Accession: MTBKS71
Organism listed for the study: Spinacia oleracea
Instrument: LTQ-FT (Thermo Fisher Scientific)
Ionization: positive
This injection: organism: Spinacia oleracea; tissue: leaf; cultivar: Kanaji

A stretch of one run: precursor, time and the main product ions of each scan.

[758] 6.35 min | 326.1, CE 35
Mass | RA
----- | -----
308.0 | 15
289.9 | 97
289.2 | 20
282.0 | 27
272.0 | 34
270.2 | 13
269.2 | 100
268.2 | 30
260.2 | 8
259.3 | 8
254.0 | 22
236.0 | 16
224.2 | 6
212.1 | 5
164.0 | 4
162.8 | 8
145.5 | 4
144.7 | 5
128.1 | 7
127.1 | 6

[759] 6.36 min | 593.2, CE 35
Mass | RA
----- | -----
476.8 | 11
416.9 | 36
416.1 | 6
255.0 | 76
177.2 | 100

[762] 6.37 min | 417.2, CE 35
Mass | RA
----- | -----
325.0 | 5
324.4 | 8
254.9 | 100
163.1 | 17
144.8 | 6

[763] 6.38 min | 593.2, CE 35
Mass | RA
----- | -----
476.9 | 6
416.9 | 39
416.3 | 5
255.1 | 49
254.4 | 11
177.1 | 100

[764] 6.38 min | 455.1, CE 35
Mass | RA
----- | -----
370.9 | 15
321.4 | 5
293.0 | 100
270.3 | 8

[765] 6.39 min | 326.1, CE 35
Mass | RA
----- | -----
308.0 | 11
289.8 | 79
288.5 | 4
282.1 | 26
272.1 | 32
270.2 | 12
269.2 | 100
268.2 | 31
259.3 | 10
254.1 | 12
236.0 | 4
164.0 | 6
162.9 | 7
145.4 | 7
128.1 | 5
127.2 | 5

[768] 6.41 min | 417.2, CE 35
Mass | RA
----- | -----
399.2 | 7
325.2 | 8
324.5 | 8
255.0 | 100
171.2 | 5
162.9 | 26

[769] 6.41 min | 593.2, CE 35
Mass | RA
----- | -----
476.8 | 7
416.8 | 48
324.8 | 6
255.0 | 68
177.1 | 100

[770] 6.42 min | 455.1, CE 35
Mass | RA
----- | -----
437.3 | 9
409.3 | 6
382.1 | 25
354.0 | 45
336.1 | 12
293.2 | 100
164.3 | 29

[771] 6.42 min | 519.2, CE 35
Mass | RA
----- | -----
502.2 | 32
315.5 | 42
289.3 | 100

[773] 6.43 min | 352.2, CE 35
Mass | RA
----- | -----
235.1 | 100
118.1 | 6

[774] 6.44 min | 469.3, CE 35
Mass | RA
----- | -----
352.0 | 100
351.3 | 21
235.0 | 75

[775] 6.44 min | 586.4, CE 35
Mass | RA
----- | -----
469.3 | 31
468.6 | 91
352.0 | 67
235.1 | 100

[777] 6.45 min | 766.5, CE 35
Mass | RA
----- | -----
649.5 | 100

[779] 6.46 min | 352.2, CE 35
Mass | RA
----- | -----
235.1 | 100
118.2 | 7

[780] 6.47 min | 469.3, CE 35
Mass | RA
----- | -----
351.9 | 100
351.3 | 18
235.1 | 65

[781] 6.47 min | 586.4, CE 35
Mass | RA
----- | -----
468.7 | 38
351.8 | 100
235.2 | 40

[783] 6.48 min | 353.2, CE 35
Mass | RA
----- | -----
235.1 | 100

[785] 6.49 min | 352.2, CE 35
Mass | RA
----- | -----
235.1 | 100
118.2 | 6

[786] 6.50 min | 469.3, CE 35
Mass | RA
----- | -----
351.8 | 100
235.1 | 52

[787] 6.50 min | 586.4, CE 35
Mass | RA
----- | -----
469.1 | 70
468.2 | 27
351.8 | 100
213.4 | 18

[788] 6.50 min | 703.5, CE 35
Mass | RA
----- | -----
468.6 | 100

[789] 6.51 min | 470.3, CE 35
Mass | RA
----- | -----
352.8 | 6
351.8 | 100
235.1 | 34

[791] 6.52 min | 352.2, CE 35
Mass | RA
----- | -----
235.1 | 100
118.2 | 7

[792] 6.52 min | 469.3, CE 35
Mass | RA
----- | -----
351.9 | 100
235.2 | 53

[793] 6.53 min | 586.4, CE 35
Mass | RA
----- | -----
478.5 | 100
352.0 | 92

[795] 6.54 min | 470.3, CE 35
Mass | RA
----- | -----
353.0 | 100
351.9 | 47
236.0 | 31
235.0 | 43

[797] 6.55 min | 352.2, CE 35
Mass | RA
----- | -----
235.1 | 100
118.2 | 7

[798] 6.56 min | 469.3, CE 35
Mass | RA
----- | -----
351.8 | 100
235.2 | 45

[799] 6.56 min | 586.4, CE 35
Mass | RA
----- | -----
577.4 | 100
568.2 | 61
550.6 | 52
494.5 | 50
489.0 | 28
469.1 | 47
465.4 | 35
352.4 | 54
235.2 | 41

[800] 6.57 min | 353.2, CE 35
Mass | RA
----- | -----
307.9 | 10
255.2 | 8
236.2 | 100
235.1 | 95
232.2 | 8

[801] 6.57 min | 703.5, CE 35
Mass | RA
----- | -----
469.3 | 100
222.0 | 85

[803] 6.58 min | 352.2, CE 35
Mass | RA
----- | -----
306.1 | 4
235.2 | 100
231.1 | 8
118.2 | 8

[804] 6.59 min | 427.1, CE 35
Mass | RA
----- | -----
298.1 | 100

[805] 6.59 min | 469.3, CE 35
Mass | RA
----- | -----
451.0 | 4
410.2 | 4
352.1 | 100
351.5 | 35
340.0 | 8
235.1 | 57

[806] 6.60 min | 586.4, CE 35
Mass | RA
----- | -----
515.2 | 31
495.9 | 48
483.2 | 68
459.2 | 100
398.2 | 70
309.3 | 56

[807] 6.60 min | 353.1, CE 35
Mass | RA
----- | -----
335.0 | 17
317.2 | 7
311.1 | 9
307.2 | 26
306.1 | 9
281.2 | 6
279.1 | 7
255.0 | 21
249.3 | 5
247.2 | 5
235.2 | 100
232.1 | 8
231.1 | 17
207.0 | 7
199.1 | 8
162.0 | 5
118.2 | 12

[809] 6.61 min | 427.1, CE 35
Mass | RA
----- | -----
298.1 | 100

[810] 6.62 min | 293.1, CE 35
Mass | RA
----- | -----
293.2 | 25
276.1 | 28
275.1 | 100
274.2 | 12
264.1 | 10
251.3 | 16
244.2 | 13
242.2 | 13
237.3 | 16
221.1 | 11
217.2 | 35
204.2 | 8
203.3 | 7
200.2 | 8
159.0 | 17
135.4 | 8
118.3 | 14
101.1 | 14
97.2 | 7

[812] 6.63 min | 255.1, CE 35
Mass | RA
----- | -----
237.2 | 40
219.4 | 19
200.8 | 5
196.5 | 5
195.1 | 5
171.1 | 13
163.0 | 100
161.3 | 4
156.2 | 5
145.1 | 10
130.2 | 49
127.1 | 8
121.1 | 4
93.2 | 73
